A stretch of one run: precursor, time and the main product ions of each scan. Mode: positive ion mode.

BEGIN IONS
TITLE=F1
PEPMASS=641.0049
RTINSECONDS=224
269.950 146
270.040 149
283.144 190
334.062 128
395.110 138
533.963 150
602.024 999
602.113 181
603.026 376
641.009 201
END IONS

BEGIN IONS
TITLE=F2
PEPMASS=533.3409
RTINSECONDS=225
102.067 139
124.082 183
133.087 999
156.105 142
163.076 108
166.092 151
177.111 511
193.054 161
221.139 302
298.173 124
END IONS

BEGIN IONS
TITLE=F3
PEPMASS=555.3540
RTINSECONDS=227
124.082 206
133.085 999
146.091 183
175.096 135
177.114 449
223.046 132
342.089 143
371.224 123
388.091 165
439.286 142
END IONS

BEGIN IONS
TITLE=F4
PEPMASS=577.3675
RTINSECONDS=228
102.062 187
133.086 999
144.077 218
177.112 760
200.092 187
212.142 176
221.146 218
239.155 189
264.831 180
390.479 218
END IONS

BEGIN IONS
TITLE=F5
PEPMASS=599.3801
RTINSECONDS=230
124.082 359
133.088 999
155.104 161
159.102 205
161.119 194
175.096 172
177.111 972
199.123 244
238.167 195
425.183 183
END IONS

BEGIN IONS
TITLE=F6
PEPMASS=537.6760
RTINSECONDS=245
124.083 334
133.085 999
221.140 206
260.122 157
271.018 172
404.049 141
433.808 160
453.152 160
477.279 149
526.297 131
END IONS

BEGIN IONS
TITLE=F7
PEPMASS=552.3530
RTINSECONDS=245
124.077 185
133.085 999
143.023 145
144.074 164
177.114 134
202.102 125
210.112 149
357.120 134
376.214 156
409.173 156
END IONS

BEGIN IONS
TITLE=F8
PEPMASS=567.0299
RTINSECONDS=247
95.050 192
124.082 211
131.073 205
133.086 999
146.092 256
155.098 246
157.073 261
177.108 566
383.219 235
440.719 179
END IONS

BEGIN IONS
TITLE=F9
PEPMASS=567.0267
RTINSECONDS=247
102.081 233
124.078 153
133.083 999
175.095 283
189.124 156
234.100 151
283.170 141
305.010 141
412.827 125
413.971 136
END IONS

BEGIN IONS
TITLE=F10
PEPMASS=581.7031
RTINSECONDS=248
103.070 222
124.081 172
131.071 145
133.088 546
152.065 294
155.102 179
177.113 999
221.139 290
265.157 155
286.887 159
END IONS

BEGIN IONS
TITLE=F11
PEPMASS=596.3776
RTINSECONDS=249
102.071 224
133.085 999
156.104 163
177.114 406
181.088 159
221.140 281
239.147 163
305.161 176
366.963 159
528.303 169
END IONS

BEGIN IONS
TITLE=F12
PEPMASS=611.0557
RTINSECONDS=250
118.990 182
124.084 317
131.073 203
133.088 999
155.085 156
177.112 791
221.138 269
309.190 181
327.201 195
399.081 177
END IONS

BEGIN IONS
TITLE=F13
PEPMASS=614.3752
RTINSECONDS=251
124.079 144
133.087 999
146.089 176
177.109 655
223.150 176
226.047 135
266.169 132
293.204 221
368.216 135
612.688 160
END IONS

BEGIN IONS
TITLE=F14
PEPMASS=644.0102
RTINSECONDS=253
133.085 539
258.904 202
295.126 182
375.185 180
402.800 196
548.356 180
601.959 192
602.027 999
639.363 198
644.016 578
END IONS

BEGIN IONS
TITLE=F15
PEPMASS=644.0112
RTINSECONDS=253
131.064 156
133.087 193
365.106 207
518.010 170
537.989 161
540.013 191
602.021 999
619.950 206
637.960 165
644.012 846
END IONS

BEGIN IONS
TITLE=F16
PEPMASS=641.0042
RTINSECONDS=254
133.083 356
161.122 228
177.112 236
178.114 155
200.128 153
329.957 180
602.021 999
603.031 337
638.017 192
641.003 217
END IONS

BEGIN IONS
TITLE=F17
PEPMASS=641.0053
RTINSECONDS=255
134.089 98
159.111 83
177.102 87
221.128 89
572.505 80
579.808 94
601.961 76
602.022 999
603.032 162
641.006 132
END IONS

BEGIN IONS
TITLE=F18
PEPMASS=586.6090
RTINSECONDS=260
131.072 170
133.086 999
139.053 180
152.059 170
166.086 259
177.112 603
210.119 148
254.140 191
265.164 196
332.066 147
END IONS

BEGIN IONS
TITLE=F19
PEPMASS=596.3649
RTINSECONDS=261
100.041 127
133.086 999
144.073 174
146.098 225
177.112 803
221.134 229
243.112 118
265.165 129
357.059 122
371.226 119
END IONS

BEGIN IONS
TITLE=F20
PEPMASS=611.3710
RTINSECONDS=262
102.070 137
133.085 999
146.093 201
156.085 96
166.086 98
175.096 151
177.111 779
221.137 104
365.411 112
481.243 131
END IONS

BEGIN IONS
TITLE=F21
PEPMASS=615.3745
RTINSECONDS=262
102.071 312
124.081 288
133.084 999
159.101 250
168.106 364
175.097 529
177.108 641
265.167 254
393.226 348
522.305 268
END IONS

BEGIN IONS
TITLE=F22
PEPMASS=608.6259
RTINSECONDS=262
113.063 119
117.088 166
124.081 105
131.062 126
133.085 999
177.109 316
218.103 107
221.129 152
353.214 137
368.715 105
END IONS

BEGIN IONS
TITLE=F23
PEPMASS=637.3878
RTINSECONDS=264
133.085 755
144.075 211
146.099 303
155.096 323
175.101 220
177.110 999
221.139 475
254.141 205
309.195 250
602.026 787
END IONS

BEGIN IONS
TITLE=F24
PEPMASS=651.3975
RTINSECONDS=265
117.093 138
124.082 144
133.086 999
134.090 170
146.093 318
175.096 238
177.113 750
188.101 157
221.143 192
437.253 134
END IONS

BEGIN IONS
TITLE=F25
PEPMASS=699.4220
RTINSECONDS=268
102.067 319
124.080 370
133.086 999
177.114 576
188.102 123
199.128 327
214.048 125
221.140 273
265.162 337
644.013 192
END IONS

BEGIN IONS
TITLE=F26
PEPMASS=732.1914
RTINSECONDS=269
102.066 135
117.090 137
124.082 195
133.084 689
146.094 174
175.094 133
177.111 999
199.127 152
221.141 158
353.218 131
END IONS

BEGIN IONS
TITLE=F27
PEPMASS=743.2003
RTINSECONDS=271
124.082 285
133.087 999
168.108 180
177.113 207
199.125 141
221.136 351
265.156 121
337.117 115
602.029 144
706.002 125
END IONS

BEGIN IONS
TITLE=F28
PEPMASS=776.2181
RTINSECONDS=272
124.082 152
133.085 999
175.102 144
177.114 654
201.110 81
203.128 71
221.141 101
283.174 70
349.406 69
547.330 81
END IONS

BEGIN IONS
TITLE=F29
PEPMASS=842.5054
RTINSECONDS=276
111.080 181
124.073 191
133.087 999
177.114 248
192.035 152
199.128 171
251.124 220
439.528 181
575.133 162
625.502 150
END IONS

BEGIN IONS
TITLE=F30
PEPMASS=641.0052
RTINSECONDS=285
143.075 128
146.095 121
177.115 182
221.142 122
312.079 129
502.117 107
532.694 123
602.022 999
603.027 222
641.005 178
END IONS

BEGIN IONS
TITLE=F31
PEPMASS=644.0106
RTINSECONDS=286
137.063 253
212.134 169
263.006 191
278.993 201
328.165 176
397.189 195
402.884 176
602.021 914
603.033 215
644.019 999
END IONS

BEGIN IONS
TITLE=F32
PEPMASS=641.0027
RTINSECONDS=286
100.993 97
177.112 137
286.139 85
288.924 94
290.983 80
520.003 75
581.246 80
600.510 89
602.028 999
603.026 280
END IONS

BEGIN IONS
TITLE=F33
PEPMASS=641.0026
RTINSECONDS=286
133.089 140
155.072 138
233.132 120
338.993 80
449.240 96
464.305 82
517.995 84
519.993 99
602.024 999
603.013 163
END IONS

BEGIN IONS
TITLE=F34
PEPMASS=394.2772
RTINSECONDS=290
126.995 64
134.071 282
136.987 81
150.090 429
180.006 84
232.169 999
233.176 200
310.012 70
344.238 64
347.000 72
END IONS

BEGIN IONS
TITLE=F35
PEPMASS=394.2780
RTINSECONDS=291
133.065 460
147.026 93
150.087 115
151.083 142
187.093 98
204.976 118
226.777 114
232.169 999
233.174 199
280.985 232
END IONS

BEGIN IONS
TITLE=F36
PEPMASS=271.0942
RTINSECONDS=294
129.063 151
156.882 235
158.926 182
166.035 217
183.181 178
209.128 127
225.998 194
240.231 999
240.298 141
254.249 108
END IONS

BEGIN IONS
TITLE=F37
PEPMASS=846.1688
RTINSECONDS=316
225.146 219
245.980 78
381.163 118
480.962 75
521.263 82
644.012 999
645.013 279
658.248 72
671.452 95
779.134 83
END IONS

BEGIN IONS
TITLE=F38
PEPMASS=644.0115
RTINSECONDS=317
95.087 202
150.938 214
443.166 206
497.992 200
525.093 208
582.024 233
602.010 910
603.040 208
639.952 208
644.014 999
END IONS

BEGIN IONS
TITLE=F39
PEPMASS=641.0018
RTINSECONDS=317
148.989 159
188.101 173
265.169 153
336.946 121
540.012 125
597.957 133
602.029 999
603.029 218
603.111 150
617.955 141
END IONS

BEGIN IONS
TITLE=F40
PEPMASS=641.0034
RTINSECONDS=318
237.120 213
250.971 250
252.128 321
415.060 268
493.759 259
508.524 262
553.071 231
577.423 302
602.021 999
641.003 240
END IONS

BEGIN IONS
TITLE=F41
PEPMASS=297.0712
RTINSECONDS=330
99.990 190
106.076 170
149.130 228
209.187 139
214.993 999
215.978 197
216.987 285
237.013 174
268.263 879
282.279 172
END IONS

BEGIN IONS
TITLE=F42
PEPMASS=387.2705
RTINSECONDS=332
99.987 92
159.118 96
218.116 61
218.938 61
262.981 71
277.143 48
319.007 60
341.135 62
359.045 63
387.272 999
END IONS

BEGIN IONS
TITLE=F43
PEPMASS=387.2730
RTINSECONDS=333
106.075 154
117.068 108
221.996 81
237.142 79
243.090 111
243.990 99
298.897 82
341.087 97
385.219 129
387.273 999
END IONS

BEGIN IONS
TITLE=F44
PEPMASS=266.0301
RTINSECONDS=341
99.081 103
136.018 61
149.016 63
162.034 152
166.988 611
167.995 88
168.990 69
181.001 110
182.014 83
224.022 999
END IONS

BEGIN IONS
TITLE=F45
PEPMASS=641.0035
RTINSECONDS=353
225.997 128
299.128 145
329.009 167
368.129 126
371.863 130
445.268 126
449.066 130
456.711 134
540.006 116
602.031 999
END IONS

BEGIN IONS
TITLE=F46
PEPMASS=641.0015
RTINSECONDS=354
173.092 454
286.865 626
324.051 448
450.903 497
474.666 513
481.482 670
534.163 448
602.021 999
603.026 545
619.950 486
END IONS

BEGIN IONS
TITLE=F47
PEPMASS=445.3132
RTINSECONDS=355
131.039 138
133.101 91
136.935 110
160.925 96
187.108 105
233.019 93
239.031 116
261.073 114
285.047 142
445.314 999
END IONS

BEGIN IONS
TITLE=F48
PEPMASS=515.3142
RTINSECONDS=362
104.106 430
182.078 118
203.042 104
229.085 114
302.959 129
304.964 102
313.279 142
320.903 118
459.247 999
515.308 103
END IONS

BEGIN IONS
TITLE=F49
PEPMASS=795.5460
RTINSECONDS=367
195.139 74
352.171 55
434.106 62
525.994 59
526.968 57
529.286 66
622.062 81
736.747 80
749.930 72
795.544 999
END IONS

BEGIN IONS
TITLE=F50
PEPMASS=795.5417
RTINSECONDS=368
236.970 95
259.109 98
321.068 84
365.135 70
378.149 84
402.080 72
407.244 82
711.922 186
751.460 79
795.538 999
END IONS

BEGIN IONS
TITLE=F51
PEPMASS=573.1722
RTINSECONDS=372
183.117 123
191.153 113
233.114 123
255.124 164
312.843 125
332.827 114
353.087 119
355.156 112
419.005 117
573.174 999
END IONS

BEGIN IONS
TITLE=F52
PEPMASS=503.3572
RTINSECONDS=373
131.033 71
162.992 91
203.036 57
284.121 59
295.128 66
300.985 93
314.285 65
351.217 70
353.176 107
503.354 999
END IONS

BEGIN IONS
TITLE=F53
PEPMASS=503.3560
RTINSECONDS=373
150.978 172
172.949 159
188.035 127
195.065 117
258.110 145
275.113 159
326.781 130
391.201 117
403.061 108
503.362 999
END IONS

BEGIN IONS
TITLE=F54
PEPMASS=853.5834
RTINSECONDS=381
274.813 39
311.132 34
317.150 40
359.177 42
377.207 36
407.295 35
575.483 48
579.522 46
718.220 37
853.583 999
END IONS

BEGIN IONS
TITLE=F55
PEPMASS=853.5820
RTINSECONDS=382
174.091 51
175.129 39
214.888 38
569.116 34
607.003 34
672.410 33
695.291 48
702.246 41
728.952 44
853.591 999
END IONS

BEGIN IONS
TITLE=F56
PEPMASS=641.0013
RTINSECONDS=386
178.170 558
210.107 680
255.229 502
265.164 527
282.284 502
295.068 552
445.485 889
482.901 595
602.029 999
615.137 613
END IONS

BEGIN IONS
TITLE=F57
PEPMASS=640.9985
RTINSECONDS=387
115.074 365
153.089 373
155.107 419
211.061 473
255.234 833
261.126 328
283.265 402
329.199 444
470.215 398
602.021 999
END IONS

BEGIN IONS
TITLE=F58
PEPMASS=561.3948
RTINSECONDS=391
117.090 138
125.002 119
184.073 128
283.232 160
287.143 150
393.216 129
418.127 116
428.937 132
453.192 145
561.399 999
END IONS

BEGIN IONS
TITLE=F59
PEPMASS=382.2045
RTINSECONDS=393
155.016 97
191.142 999
191.184 103
192.147 106
210.056 83
210.150 77
211.068 104
216.137 77
242.151 109
338.154 84
END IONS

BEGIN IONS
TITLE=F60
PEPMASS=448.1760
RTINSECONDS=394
117.092 97
164.084 128
179.013 198
180.178 95
197.980 92
205.124 85
317.109 90
403.214 90
404.185 999
405.201 132
END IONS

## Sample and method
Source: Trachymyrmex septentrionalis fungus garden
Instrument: maXis
Study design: Fungus garden extracts from Trachymyrmex septentrionalis ant colonies were profiled by LC-MS/MS to test an ion identity networking workflow. The design is observational across colonies, with methanol blanks and a standard mix.
Latitude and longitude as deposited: 33.08 N, 81.77 W
Extract: dichloromethane-methanol 2:1
Method: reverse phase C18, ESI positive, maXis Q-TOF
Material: fungus garden
Project: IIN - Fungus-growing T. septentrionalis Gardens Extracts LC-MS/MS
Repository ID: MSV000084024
